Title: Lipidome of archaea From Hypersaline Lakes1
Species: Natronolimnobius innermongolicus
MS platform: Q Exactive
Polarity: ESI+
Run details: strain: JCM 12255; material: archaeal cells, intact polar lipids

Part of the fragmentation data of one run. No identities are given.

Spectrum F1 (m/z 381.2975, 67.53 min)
{81.1067, 0.06}
{171.0912, 0.06}
{247.9034, 0.05}
{298.9387, 0.07}
{339.9753, 0.14}
{381.2969, 1.00}

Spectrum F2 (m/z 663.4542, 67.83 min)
{57.0195, 0.03}
{57.0709, 0.05}
{320.2839, 0.03}
{439.2026, 0.21}
{455.1638, 0.03}
{495.2658, 1.00}
{551.3286, 0.75}
{607.3914, 0.70}
{637.7512, 0.03}
{663.4528, 0.66}

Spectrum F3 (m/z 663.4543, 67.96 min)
{57.0708, 0.05}
{92.0188, 0.03}
{180.0377, 0.03}
{439.2026, 0.22}
{495.2650, 1.00}
{496.2701, 0.04}
{551.3292, 0.79}
{607.3918, 0.74}
{622.7256, 0.03}
{663.4523, 0.74}

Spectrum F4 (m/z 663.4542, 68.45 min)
{81.0526, 0.02}
{141.9829, 0.02}
{439.2019, 0.24}
{462.3088, 0.03}
{495.2657, 1.00}
{495.3383, 0.05}
{551.3286, 0.68}
{607.3915, 0.70}
{638.4867, 0.03}
{663.4531, 0.65}

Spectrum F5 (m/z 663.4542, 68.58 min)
{325.6845, 0.03}
{350.8179, 0.03}
{439.2018, 0.21}
{443.3040, 0.03}
{495.2648, 1.00}
{536.9206, 0.03}
{551.3290, 0.69}
{607.3921, 0.65}
{616.4616, 0.03}
{663.4526, 0.60}

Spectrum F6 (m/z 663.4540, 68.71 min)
{57.0708, 0.03}
{70.9328, 0.02}
{97.9768, 0.03}
{439.2046, 0.26}
{495.2661, 1.00}
{511.4275, 0.03}
{551.2468, 0.05}
{551.3283, 0.81}
{607.3909, 0.78}
{663.4531, 0.67}

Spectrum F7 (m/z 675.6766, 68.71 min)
{57.0708, 0.06}
{70.8843, 0.05}
{74.0907, 0.05}
{97.1015, 0.08}
{196.9534, 0.06}
{301.0160, 0.05}
{303.3031, 0.08}
{321.3157, 0.15}
{338.3411, 1.00}
{370.4185, 0.06}

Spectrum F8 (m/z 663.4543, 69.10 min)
{70.9109, 0.02}
{92.9971, 0.02}
{202.8647, 0.02}
{439.2015, 0.20}
{495.2655, 1.00}
{551.3290, 0.68}
{607.3915, 0.71}
{640.4996, 0.03}
{659.3933, 0.03}
{663.4531, 0.58}

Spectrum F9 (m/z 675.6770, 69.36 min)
{83.0858, 0.07}
{111.0800, 0.06}
{135.1166, 0.06}
{170.1526, 0.07}
{303.3031, 0.10}
{321.3144, 0.12}
{338.3413, 1.00}
{392.3703, 0.06}
{443.1390, 0.08}
{551.0102, 0.07}

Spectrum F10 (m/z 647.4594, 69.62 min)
{338.3425, 0.07}
{376.4606, 0.06}
{443.9052, 0.06}
{647.4573, 1.00}

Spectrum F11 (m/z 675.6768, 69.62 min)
{71.0155, 0.05}
{131.9440, 0.06}
{151.8619, 0.05}
{303.3046, 0.11}
{321.3149, 0.19}
{338.3415, 1.00}
{547.1082, 0.06}

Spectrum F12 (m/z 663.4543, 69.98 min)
{57.0708, 0.04}
{197.0136, 0.04}
{320.3394, 0.03}
{325.8531, 0.03}
{375.9819, 0.03}
{439.2030, 0.22}
{495.2659, 1.00}
{551.3275, 0.63}
{607.3901, 0.58}
{663.4536, 0.59}

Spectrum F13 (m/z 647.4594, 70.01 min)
{65.9132, 0.07}
{70.9466, 0.07}
{107.0354, 0.08}
{249.1991, 0.09}
{265.2224, 0.07}
{310.3133, 0.09}
{475.1357, 0.09}
{610.7965, 0.07}
{638.3976, 0.10}
{647.4575, 1.00}

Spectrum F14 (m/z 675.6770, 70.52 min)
{75.9339, 0.05}
{83.0862, 0.10}
{108.8672, 0.06}
{131.9266, 0.06}
{152.1550, 0.06}
{321.3138, 0.23}
{326.3606, 0.07}
{338.3414, 1.00}
{637.9456, 0.07}

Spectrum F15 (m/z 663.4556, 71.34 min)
{249.1740, 0.03}
{285.1592, 0.03}
{300.7411, 0.03}
{383.1400, 0.05}
{439.2024, 0.21}
{495.2663, 1.00}
{551.3290, 0.77}
{607.3904, 0.64}
{638.4928, 0.03}
{663.4530, 0.70}

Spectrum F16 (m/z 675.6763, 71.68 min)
{70.9957, 0.05}
{95.0861, 0.11}
{218.9129, 0.07}
{303.3029, 0.16}
{321.3144, 0.16}
{338.3409, 1.00}
{387.0073, 0.07}
{441.5299, 0.07}
{571.4116, 0.07}

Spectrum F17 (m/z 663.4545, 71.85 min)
{57.0708, 0.04}
{383.1417, 0.03}
{425.9030, 0.03}
{439.2027, 0.23}
{495.2654, 1.00}
{551.2469, 0.05}
{551.3289, 0.78}
{552.3314, 0.03}
{607.3912, 0.68}
{663.4523, 0.68}

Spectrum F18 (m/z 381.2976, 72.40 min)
{71.9348, 0.06}
{86.0418, 0.05}
{131.8631, 0.06}
{200.1477, 0.06}
{282.9478, 0.06}
{339.9785, 0.14}
{381.2970, 1.00}

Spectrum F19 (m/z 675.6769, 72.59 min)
{97.1019, 0.08}
{233.0745, 0.06}
{266.9119, 0.07}
{303.3037, 0.15}
{321.3155, 0.18}
{326.0199, 0.07}
{338.3415, 1.00}
{432.3274, 0.07}
{571.7408, 0.07}
{641.0930, 0.07}

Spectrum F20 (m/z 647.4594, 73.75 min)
{55.0839, 0.06}
{241.1649, 0.07}
{338.3420, 0.12}
{541.4321, 0.08}
{642.1091, 0.07}
{647.4573, 1.00}

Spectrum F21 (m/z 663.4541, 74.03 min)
{57.0708, 0.03}
{383.1410, 0.04}
{439.2029, 0.19}
{495.2657, 1.00}
{495.3393, 0.05}
{551.3289, 0.72}
{607.2936, 0.03}
{607.3914, 0.67}
{608.3928, 0.03}
{663.4521, 0.55}

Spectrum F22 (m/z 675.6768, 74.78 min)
{94.9630, 0.07}
{135.1162, 0.08}
{159.8060, 0.07}
{165.1960, 0.07}
{303.3015, 0.08}
{321.3158, 0.15}
{338.3413, 1.00}
{407.2499, 0.07}
{423.9733, 0.07}
{575.2579, 0.08}

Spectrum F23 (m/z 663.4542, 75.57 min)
{57.0707, 0.03}
{383.1392, 0.06}
{439.2036, 0.24}
{443.7864, 0.03}
{495.2663, 1.00}
{551.3286, 0.72}
{576.4966, 0.03}
{607.3921, 0.67}
{630.4052, 0.03}
{663.4525, 0.60}

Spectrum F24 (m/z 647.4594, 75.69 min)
{56.4314, 0.06}
{71.3599, 0.07}
{91.1826, 0.22}
{109.6165, 0.07}
{140.5712, 0.06}
{157.7777, 0.06}
{221.8712, 0.06}
{299.5131, 0.07}
{441.2942, 0.12}
{647.4592, 1.00}

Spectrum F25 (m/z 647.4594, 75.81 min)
{68.8941, 0.05}
{242.9985, 0.06}
{271.0777, 0.07}
{310.3105, 0.11}
{338.3430, 0.08}
{441.2906, 0.09}
{490.8778, 0.06}
{638.1281, 0.10}
{647.4589, 1.00}

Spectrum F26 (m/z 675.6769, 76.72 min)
{71.0866, 0.08}
{111.1171, 0.07}
{135.1167, 0.05}
{137.1319, 0.05}
{197.0272, 0.05}
{300.9583, 0.05}
{303.3069, 0.06}
{321.3154, 0.15}
{338.3415, 1.00}
{598.0524, 0.06}

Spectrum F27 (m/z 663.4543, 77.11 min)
{352.9046, 0.03}
{439.2030, 0.25}
{443.1767, 0.03}
{495.2654, 1.00}
{495.3395, 0.05}
{551.3289, 0.74}
{607.3911, 0.66}
{637.7448, 0.03}
{638.1725, 0.03}
{663.4537, 0.62}

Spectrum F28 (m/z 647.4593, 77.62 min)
{97.0081, 0.06}
{111.0085, 0.07}
{174.1670, 0.06}
{197.1028, 0.07}
{347.1758, 0.10}
{411.9044, 0.07}
{647.4583, 1.00}

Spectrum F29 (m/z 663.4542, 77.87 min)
{70.8979, 0.02}
{71.0175, 0.02}
{183.8602, 0.03}
{439.2034, 0.19}
{495.2653, 1.00}
{551.3279, 0.75}
{607.3914, 0.57}
{663.4529, 0.63}

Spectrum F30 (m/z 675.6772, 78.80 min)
{57.0709, 0.06}
{96.0105, 0.06}
{187.0584, 0.06}
{227.8262, 0.07}
{303.3055, 0.10}
{321.3156, 0.16}
{338.3417, 1.00}
{352.8420, 0.06}
{398.0801, 0.06}
{443.4253, 0.06}

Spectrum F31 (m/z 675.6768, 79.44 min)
{83.0861, 0.10}
{97.1010, 0.08}
{114.0016, 0.06}
{303.3030, 0.10}
{321.3145, 0.12}
{338.3412, 1.00}
{352.3361, 0.06}
{357.8750, 0.06}
{410.9504, 0.08}
{411.9564, 0.06}

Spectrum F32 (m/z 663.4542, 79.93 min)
{196.9798, 0.03}
{219.1724, 0.03}
{383.1413, 0.04}
{439.2032, 0.22}
{495.2659, 1.00}
{551.2486, 0.05}
{551.3292, 0.71}
{607.2921, 0.05}
{607.3908, 0.67}
{663.4528, 0.56}
